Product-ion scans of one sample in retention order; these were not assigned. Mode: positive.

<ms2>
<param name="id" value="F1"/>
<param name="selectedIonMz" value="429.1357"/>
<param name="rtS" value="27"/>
<mz_values>98.976 200.040 205.064 245.128 247.023 411.127 412.123 429.135</mz_values>
<intensity_values>6 7 3 7 3 14 3 100</intensity_values>
</ms2>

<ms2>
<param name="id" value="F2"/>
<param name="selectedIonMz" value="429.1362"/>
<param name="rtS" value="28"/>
<mz_values>98.974 168.067 201.009 203.051 221.031 245.136 265.037 411.124 412.124 429.136</mz_values>
<intensity_values>4 3 3 3 4 5 3 12 3 100</intensity_values>
</ms2>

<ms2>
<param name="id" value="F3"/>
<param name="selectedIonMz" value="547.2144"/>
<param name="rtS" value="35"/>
<mz_values>146.058 188.069 189.072 205.096 206.100 230.079 231.084 247.106 248.110 331.127 332.112 349.137 350.124 351.125 367.149 368.154</mz_values>
<intensity_values>6 100 15 68 10 44 7 21 4 5 8 5 38 7 40 8</intensity_values>
</ms2>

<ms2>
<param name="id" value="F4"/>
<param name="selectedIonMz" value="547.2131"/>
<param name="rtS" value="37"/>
<mz_values>188.069 189.070 205.096 206.099 230.081 231.081 247.104 303.130 331.125 332.107 349.140 350.125 367.150 368.157</mz_values>
<intensity_values>100 14 49 6 46 4 23 4 6 5 5 41 27 5</intensity_values>
</ms2>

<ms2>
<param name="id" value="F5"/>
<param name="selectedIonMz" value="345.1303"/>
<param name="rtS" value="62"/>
<mz_values>111.055 132.043 133.047 134.061 150.054 151.061 187.084 194.065 231.076 232.107 242.094 257.101 259.117 260.124 277.125 284.112 285.098 285.119 302.125 327.120 328.123 345.130</mz_values>
<intensity_values>6 35 5 7 17 22 7 19 11 16 10 15 40 7 9 84 6 9 59 80 13 100</intensity_values>
</ms2>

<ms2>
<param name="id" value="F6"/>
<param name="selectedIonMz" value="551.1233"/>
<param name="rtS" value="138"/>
<mz_values>135.043 145.025 163.037 164.040 231.016 249.028 255.018 273.026 393.048 405.068 411.061 429.070</mz_values>
<intensity_values>6 6 100 11 4 4 3 5 8 4 11 12</intensity_values>
</ms2>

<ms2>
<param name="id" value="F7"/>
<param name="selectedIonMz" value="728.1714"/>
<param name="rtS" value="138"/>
<mz_values>163.038 164.041 355.101 374.076 377.084 378.087 585.114</mz_values>
<intensity_values>38 3 4 6 100 12 4</intensity_values>
</ms2>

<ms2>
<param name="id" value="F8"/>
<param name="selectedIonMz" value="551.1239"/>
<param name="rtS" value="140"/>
<mz_values>135.042 145.027 163.038 164.040 231.017 237.007 249.028 255.017 273.029 374.077 393.047 405.068 411.059 412.065 429.069</mz_values>
<intensity_values>6 6 100 9 4 4 4 4 3 3 4 3 14 3 13</intensity_values>
</ms2>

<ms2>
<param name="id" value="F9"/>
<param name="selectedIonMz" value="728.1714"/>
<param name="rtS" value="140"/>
<mz_values>163.037 164.041 355.102 374.077 377.084 378.088 585.110</mz_values>
<intensity_values>35 3 5 6 100 12 4</intensity_values>
</ms2>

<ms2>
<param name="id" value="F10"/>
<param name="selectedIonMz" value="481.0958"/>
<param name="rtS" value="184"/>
<mz_values>133.059 135.043 145.028 157.008 163.037 164.040 185.019 201.009 218.996 237.004 255.014 303.144 347.073 348.076 481.092</mz_values>
<intensity_values>4 4 6 8 100 14 5 4 6 4 4 5 88 16 5</intensity_values>
</ms2>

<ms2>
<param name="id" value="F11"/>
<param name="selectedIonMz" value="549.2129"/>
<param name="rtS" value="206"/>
<mz_values>185.042 189.051 223.093 224.095 385.146 386.146 387.161 388.165 547.198</mz_values>
<intensity_values>4 6 95 12 90 14 100 21 21</intensity_values>
</ms2>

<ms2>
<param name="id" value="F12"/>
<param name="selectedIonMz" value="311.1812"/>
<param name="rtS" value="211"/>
<mz_values>91.054 119.048 137.057 145.103 147.043 148.044 309.170 311.184</mz_values>
<intensity_values>7 26 10 5 100 8 6 29</intensity_values>
</ms2>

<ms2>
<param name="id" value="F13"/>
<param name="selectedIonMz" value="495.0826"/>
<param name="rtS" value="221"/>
<mz_values>147.042 201.005 203.000 219.017 221.011 237.029 239.023 257.037 263.027 281.034 365.054 366.057 367.058 383.064 384.066 493.226</mz_values>
<intensity_values>9 7 8 13 7 10 5 5 4 3 100 22 6 23 3 5</intensity_values>
</ms2>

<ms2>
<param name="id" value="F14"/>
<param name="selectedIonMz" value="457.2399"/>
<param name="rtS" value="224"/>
<mz_values>120.080 167.067 192.035 275.163 277.178 295.153 455.224 457.241</mz_values>
<intensity_values>6 7 9 6 7 12 100 73</intensity_values>
</ms2>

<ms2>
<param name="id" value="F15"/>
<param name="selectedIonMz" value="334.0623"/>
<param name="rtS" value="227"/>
<mz_values>137.057 138.059 145.027 151.073 159.082 159.115 167.068 173.095 173.133 183.115 186.105 187.019 187.113 195.081 201.124 205.029 216.979 223.036 229.122 285.116 331.172 332.177</mz_values>
<intensity_values>4 6 3 4 5 3 4 4 4 3 7 3 9 4 7 4 4 8 16 3 55 100</intensity_values>
</ms2>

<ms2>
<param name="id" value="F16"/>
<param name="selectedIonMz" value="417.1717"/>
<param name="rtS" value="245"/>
<mz_values>107.048 121.026 165.053 166.056 167.071 192.036 207.064 208.069 211.073 212.076 239.069 251.090 252.093 256.075 263.089 271.094 285.109 313.111 357.131 358.134 373.184 417.177</mz_values>
<intensity_values>16 21 100 18 8 3 88 9 16 4 8 51 10 6 3 15 4 5 82 20 4 10</intensity_values>
</ms2>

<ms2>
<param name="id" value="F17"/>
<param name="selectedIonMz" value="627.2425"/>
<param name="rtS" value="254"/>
<mz_values>129.100 163.074 167.068 175.034 205.046 206.045 217.083 234.085 317.066 399.138 410.171 415.136 429.152 430.164 431.163 542.010 587.205 623.030 624.034 625.031 625.228 627.241</mz_values>
<intensity_values>2 2 3 2 44 7 2 4 3 4 2 5 5 3 4 5 3 4 39 9 4 100</intensity_values>
</ms2>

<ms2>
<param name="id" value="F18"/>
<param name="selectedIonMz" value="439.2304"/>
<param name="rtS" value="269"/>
<mz_values>123.042 147.043 149.060 163.036 167.068 181.083 191.031 193.085 211.093 243.057 259.172 285.070 343.084 421.217 437.211 439.230</mz_values>
<intensity_values>2 3 4 2 7 5 17 2 3 2 2 2 2 2 3 100</intensity_values>
</ms2>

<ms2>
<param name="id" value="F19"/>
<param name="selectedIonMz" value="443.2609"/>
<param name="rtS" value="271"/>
<mz_values>230.116 440.231 441.245 443.261</mz_values>
<intensity_values>1 2 39 100</intensity_values>
</ms2>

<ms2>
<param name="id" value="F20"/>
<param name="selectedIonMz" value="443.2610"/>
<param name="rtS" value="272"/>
<mz_values>221.111 230.117 441.245 443.261</mz_values>
<intensity_values>1 2 36 100</intensity_values>
</ms2>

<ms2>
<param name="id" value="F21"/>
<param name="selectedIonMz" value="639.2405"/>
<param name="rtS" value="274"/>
<mz_values>203.063 382.139 383.133 394.147 397.123 398.118 411.140 412.148 413.154 425.155 609.231 622.039 637.238 639.242</mz_values>
<intensity_values>3 3 3 3 4 3 4 27 9 6 5 3 6 100</intensity_values>
</ms2>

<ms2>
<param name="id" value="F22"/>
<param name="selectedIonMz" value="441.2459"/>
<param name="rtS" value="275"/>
<mz_values>203.051 261.184 279.191 439.227 441.246</mz_values>
<intensity_values>3 2 1 13 100</intensity_values>
</ms2>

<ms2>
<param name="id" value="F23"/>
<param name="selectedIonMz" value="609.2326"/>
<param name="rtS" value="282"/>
<mz_values>392.126 394.136 397.127 410.139 411.136 412.150 413.155 607.210 609.231</mz_values>
<intensity_values>5 4 10 11 4 35 14 19 100</intensity_values>
</ms2>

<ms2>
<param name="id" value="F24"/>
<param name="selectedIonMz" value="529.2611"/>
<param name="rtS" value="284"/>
<mz_values>279.188 281.208 282.210 425.246 441.246 443.265 444.266 459.226 467.258 483.259 484.257 485.271 486.275 487.272 511.254 527.252 529.260</mz_values>
<intensity_values>3 7 3 6 5 20 6 4 6 14 4 78 31 5 5 19 100</intensity_values>
</ms2>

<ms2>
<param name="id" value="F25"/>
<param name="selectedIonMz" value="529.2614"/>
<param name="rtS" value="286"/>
<mz_values>147.043 277.178 279.190 280.195 423.230 441.248 442.244 443.256 483.256 484.262 485.271 486.279 527.244 529.262</mz_values>
<intensity_values>4 5 17 4 9 41 6 8 100 23 30 6 91 19</intensity_values>
</ms2>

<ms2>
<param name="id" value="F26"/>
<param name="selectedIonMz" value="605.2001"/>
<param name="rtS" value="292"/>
<mz_values>189.050 191.071 201.005 378.099 379.110 393.094 407.109 408.118 409.116 410.133 411.136 605.198</mz_values>
<intensity_values>3 3 3 3 5 11 3 26 11 37 4 100</intensity_values>
</ms2>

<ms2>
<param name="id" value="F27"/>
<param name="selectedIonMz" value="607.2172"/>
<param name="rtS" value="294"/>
<mz_values>137.061 147.041 395.111 408.113 410.130 411.136 605.203 607.216</mz_values>
<intensity_values>5 8 5 11 57 11 18 100</intensity_values>
</ms2>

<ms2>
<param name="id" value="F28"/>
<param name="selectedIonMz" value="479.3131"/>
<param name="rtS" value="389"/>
<mz_values>306.278 477.297 479.314</mz_values>
<intensity_values>12 9 100</intensity_values>
</ms2>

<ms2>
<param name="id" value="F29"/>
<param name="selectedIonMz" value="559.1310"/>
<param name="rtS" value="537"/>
<mz_values>299.061 559.131</mz_values>
<intensity_values>7 100</intensity_values>
</ms2>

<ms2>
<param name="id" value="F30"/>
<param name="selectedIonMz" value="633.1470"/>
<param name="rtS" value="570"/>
<mz_values>225.052 357.066 633.150</mz_values>
<intensity_values>4 6 100</intensity_values>
</ms2>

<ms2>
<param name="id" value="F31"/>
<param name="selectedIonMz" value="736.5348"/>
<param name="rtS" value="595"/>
<mz_values>184.071 482.309 736.534</mz_values>
<intensity_values>1 1 100</intensity_values>
</ms2>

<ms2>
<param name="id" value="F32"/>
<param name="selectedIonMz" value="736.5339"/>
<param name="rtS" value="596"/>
<mz_values>184.071 320.258 482.319 736.535</mz_values>
<intensity_values>1 1 1 100</intensity_values>
</ms2>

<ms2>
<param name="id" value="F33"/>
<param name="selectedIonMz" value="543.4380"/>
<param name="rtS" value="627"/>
<mz_values>259.169 261.182 262.182 541.429 543.436</mz_values>
<intensity_values>5 100 16 7 80</intensity_values>
</ms2>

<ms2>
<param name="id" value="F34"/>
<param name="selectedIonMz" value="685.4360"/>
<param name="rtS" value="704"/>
<mz_values>685.437</mz_values>
<intensity_values>100</intensity_values>
</ms2>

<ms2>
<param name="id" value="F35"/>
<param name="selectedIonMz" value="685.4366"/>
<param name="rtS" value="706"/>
<mz_values>685.309 685.436</mz_values>
<intensity_values>1 100</intensity_values>
</ms2>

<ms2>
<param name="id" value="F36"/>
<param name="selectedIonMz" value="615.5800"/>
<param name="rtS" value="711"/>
<mz_values>613.428 615.580</mz_values>
<intensity_values>2 100</intensity_values>
</ms2>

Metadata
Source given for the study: food metagenome
Instrument: maXis
Study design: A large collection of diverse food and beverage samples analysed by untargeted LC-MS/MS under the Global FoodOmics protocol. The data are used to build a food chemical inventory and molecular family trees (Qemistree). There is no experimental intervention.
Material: pear, with peel
Method: dilution 1x
Data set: GFOP - subsets - Qemistree
